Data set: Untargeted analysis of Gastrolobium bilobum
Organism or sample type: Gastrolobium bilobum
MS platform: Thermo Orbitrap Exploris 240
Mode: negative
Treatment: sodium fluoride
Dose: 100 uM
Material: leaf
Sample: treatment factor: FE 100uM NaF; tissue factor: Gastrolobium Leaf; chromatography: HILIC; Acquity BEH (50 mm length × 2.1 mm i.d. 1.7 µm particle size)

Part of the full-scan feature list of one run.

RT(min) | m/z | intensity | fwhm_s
0.17 | 301.123 | 1.0e5 | 1
0.17 | 78.919 | 9.4e4 | 1
0.17 | 564.344 | 9.3e4 | 1
0.17 | 537.294 | 8.8e4 | 1
0.17 | 353.201 | 8.8e4 | 1
0.17 | 437.256 | 8.0e4 | 1
0.17 | 395.190 | 8.0e4 | 1
0.17 | 305.216 | 7.4e4 | 1
0.17 | 290.198 | 6.9e4 | 2
0.17 | 227.055 | 6.5e4 | 2
0.17 | 173.046 | 6.4e4 | 2
0.17 | 88.004 | 5.6e4 | 4
0.17 | 177.096 | 5.5e4 | 1
0.17 | 536.987 | 6.6e5 | 1
0.17 | 223.134 | 6.6e5 | 1
0.17 | 291.135 | 6.2e5 | 1
0.17 | 311.169 | 4.5e5 | 2
0.17 | 410.291 | 2.7e5 | 1
0.17 | 297.153 | 2.6e5 | 1
0.17 | 379.195 | 1.8e5 | 1
0.17 | 332.104 | 1.8e5 | 1
0.17 | 383.191 | 1.6e5 | 1
0.17 | 393.197 | 1.6e5 | 1
0.17 | 142.929 | 1.5e5 | 3
0.17 | 60.780 | 1.3e5 | 1
0.17 | 503.066 | 1.2e5 | 1
0.17 | 265.148 | 1.2e5 | 2
0.17 | 294.135 | 1.2e5 | 1
0.17 | 355.158 | 1.2e5 | 1
0.17 | 477.254 | 1.1e5 | 1
0.17 | 211.134 | 1.1e5 | 1
0.17 | 171.066 | 1.1e5 | 2
0.17 | 501.069 | 9.9e4 | 1
0.17 | 317.212 | 9.6e4 | 1
0.17 | 596.334 | 9.3e4 | 1
0.17 | 194.082 | 8.4e4 | 1
0.17 | 540.982 | 8.2e4 | 1
0.17 | 419.203 | 7.3e4 | 1
0.17 | 330.171 | 7.0e4 | 1
0.17 | 261.098 | 6.7e4 | 1
0.17 | 146.928 | 5.3e4 | 2
0.18 | 534.989 | 2.9e5 | 1
0.18 | 564.006 | 2.1e5 | 1
0.18 | 685.260 | 1.8e5 | 1
0.18 | 297.244 | 1.7e5 | 1
0.18 | 683.263 | 1.7e5 | 1
0.18 | 562.008 | 1.7e5 | 1
0.18 | 400.262 | 1.4e5 | 1
0.18 | 341.233 | 1.2e5 | 1
0.18 | 62.985 | 1.0e5 | 1
0.18 | 301.145 | 1.0e5 | 1
0.18 | 307.166 | 7.1e4 | 1
0.18 | 295.228 | 7.1e4 | 1
0.18 | 237.077 | 5.8e4 | 1
0.18 | 430.318 | 5.7e5 | 2
0.18 | 298.120 | 4.4e5 | 1
0.18 | 277.145 | 4.4e5 | 1
0.18 | 397.307 | 3.9e5 | 1
0.18 | 443.313 | 3.3e5 | 1
0.18 | 395.292 | 3.0e5 | 1
0.18 | 398.328 | 2.7e5 | 1
0.18 | 355.176 | 2.5e5 | 1
0.18 | 413.302 | 2.2e5 | 1
0.18 | 377.197 | 1.9e5 | 1
0.18 | 341.197 | 1.8e5 | 1
0.18 | 361.116 | 1.6e5 | 1
0.18 | 280.119 | 1.5e5 | 1
0.18 | 271.082 | 1.1e5 | 1
0.18 | 269.212 | 1.1e5 | 1
0.18 | 396.312 | 1.1e5 | 1
0.18 | 386.282 | 9.9e4 | 1
0.18 | 187.098 | 9.6e4 | 2
0.18 | 446.222 | 9.5e4 | 1
0.18 | 393.277 | 7.9e4 | 1
0.18 | 337.214 | 7.5e4 | 1
0.18 | 359.171 | 7.0e4 | 1
0.18 | 425.253 | 6.9e4 | 1
0.18 | 280.155 | 5.7e4 | 2
0.18 | 395.208 | 5.6e4 | 1
0.18 | 273.098 | 5.2e4 | 1
0.18 | 325.166 | 6.5e5 | 1
0.18 | 259.955 | 4.5e5 | 1
0.18 | 239.093 | 4.4e5 | 1
0.18 | 460.303 | 4.3e5 | 1
0.18 | 427.282 | 3.4e5 | 1
0.18 | 433.284 | 3.0e5 | 1
0.18 | 420.289 | 2.5e5 | 2
0.18 | 211.098 | 1.7e5 | 1
0.18 | 152.035 | 1.5e5 | 1
0.18 | 435.281 | 1.3e5 | 1
0.18 | 469.317 | 1.3e5 | 1
0.18 | 335.051 | 1.2e5 | 1
0.18 | 458.288 | 1.2e5 | 1
0.18 | 317.176 | 1.2e5 | 1
0.18 | 270.034 | 1.1e5 | 1
0.18 | 165.019 | 1.1e5 | 2
0.18 | 312.136 | 8.6e4 | 1
0.18 | 118.924 | 8.2e4 | 3
0.18 | 323.223 | 8.0e4 | 1
0.18 | 261.951 | 7.9e4 | 1
0.18 | 397.205 | 7.6e4 | 1
0.18 | 334.096 | 7.3e4 | 1
0.18 | 371.171 | 6.6e4 | 1
0.18 | 422.286 | 6.6e4 | 2
0.18 | 364.286 | 6.0e4 | 1
0.18 | 301.181 | 5.6e4 | 1
0.18 | 385.296 | 5.8e5 | 1
0.18 | 418.273 | 4.0e5 | 1
0.18 | 293.151 | 3.6e5 | 1
0.18 | 230.028 | 2.9e5 | 1
0.18 | 403.281 | 2.3e5 | 1
0.18 | 353.161 | 1.7e5 | 1
0.18 | 347.244 | 1.4e5 | 1
0.18 | 169.834 | 1.4e5 | 2
0.18 | 244.098 | 1.1e5 | 1
0.18 | 439.307 | 1.1e5 | 1
0.18 | 338.136 | 9.8e4 | 1
0.18 | 297.207 | 9.4e4 | 2
0.18 | 432.271 | 9.4e4 | 1
0.18 | 376.262 | 9.3e4 | 1
0.18 | 385.187 | 8.0e4 | 1
0.18 | 267.124 | 6.9e4 | 2
0.18 | 307.155 | 6.9e4 | 1
0.18 | 267.953 | 6.9e4 | 1
0.18 | 171.831 | 6.8e4 | 2
0.18 | 399.275 | 6.5e4 | 1
0.18 | 371.280 | 6.5e4 | 1
0.18 | 357.155 | 6.2e4 | 1
0.18 | 185.947 | 6.0e4 | 3
0.18 | 444.297 | 5.9e4 | 2
0.18 | 203.937 | 5.7e4 | 4
0.18 | 295.192 | 5.6e4 | 1
0.18 | 166.051 | 5.4e4 | 1
0.18 | 412.307 | 5.8e5 | 1
0.18 | 311.223 | 5.3e5 | 1
0.18 | 138.020 | 4.3e5 | 1
0.18 | 384.215 | 2.1e5 | 1
0.18 | 281.140 | 1.8e5 | 1
0.18 | 411.348 | 1.7e5 | 1
0.18 | 220.098 | 1.7e5 | 1
0.18 | 311.186 | 1.3e5 | 1
0.18 | 356.147 | 1.1e5 | 1
0.18 | 341.161 | 9.1e4 | 1
0.18 | 455.264 | 9.1e4 | 1
0.18 | 387.286 | 8.5e4 | 1
0.18 | 165.031 | 8.4e4 | 1
0.18 | 371.153 | 7.6e4 | 1
0.18 | 231.947 | 7.5e4 | 2
0.18 | 385.235 | 7.4e4 | 1
0.18 | 200.986 | 5.9e4 | 1
0.19 | 429.297 | 6.0e5 | 1
0.19 | 473.283 | 4.6e5 | 1
0.19 | 501.269 | 4.2e5 | 1
0.19 | 271.228 | 3.1e5 | 1
0.19 | 295.155 | 3.1e5 | 1
0.19 | 325.202 | 2.6e5 | 1
0.19 | 283.191 | 2.4e5 | 1
0.19 | 421.142 | 2.2e5 | 0
0.19 | 309.207 | 2.0e5 | 2
0.19 | 165.979 | 1.7e5 | 1
0.19 | 233.937 | 1.6e5 | 3
0.19 | 518.259 | 1.6e5 | 1
0.19 | 376.187 | 1.4e5 | 1
0.19 | 327.181 | 1.3e5 | 1
0.19 | 307.192 | 1.2e5 | 1
0.19 | 453.359 | 1.2e5 | 1
0.19 | 491.240 | 9.7e4 | 1
0.19 | 371.244 | 9.6e4 | 1
0.19 | 335.223 | 9.5e4 | 1
0.19 | 297.171 | 8.1e4 | 1
0.19 | 267.160 | 7.9e4 | 1
0.19 | 285.244 | 6.7e4 | 1
0.19 | 327.145 | 6.5e4 | 1
0.19 | 281.176 | 6.2e4 | 1
0.19 | 374.145 | 6.1e4 | 1
0.19 | 380.280 | 6.1e4 | 1
0.19 | 238.072 | 5.2e4 | 1
0.19 | 403.208 | 3.2e5 | 1
0.19 | 425.327 | 2.4e5 | 1
0.19 | 394.219 | 1.8e5 | 1
0.19 | 417.261 | 1.3e5 | 1
0.19 | 321.140 | 1.3e5 | 1
0.19 | 401.230 | 8.1e4 | 1
0.19 | 495.296 | 8.0e4 | 2
0.19 | 249.942 | 7.4e4 | 3
0.19 | 323.187 | 7.4e4 | 3
0.19 | 169.051 | 7.0e4 | 1
0.19 | 391.200 | 6.8e4 | 1
0.19 | 455.301 | 6.8e4 | 1
0.19 | 197.020 | 6.4e4 | 1
0.19 | 323.150 | 5.4e4 | 1
0.19 | 384.276 | 5.2e4 | 1
0.19 | 481.316 | 5.2e4 | 1
0.19 | 421.156 | 6.1e5 | 1
0.19 | 430.227 | 5.5e5 | 1
0.19 | 476.298 | 3.9e5 | 1
0.19 | 416.338 | 3.4e5 | 1
0.19 | 309.171 | 3.0e5 | 1
0.19 | 449.324 | 2.6e5 | 1
0.19 | 121.030 | 2.6e5 | 1
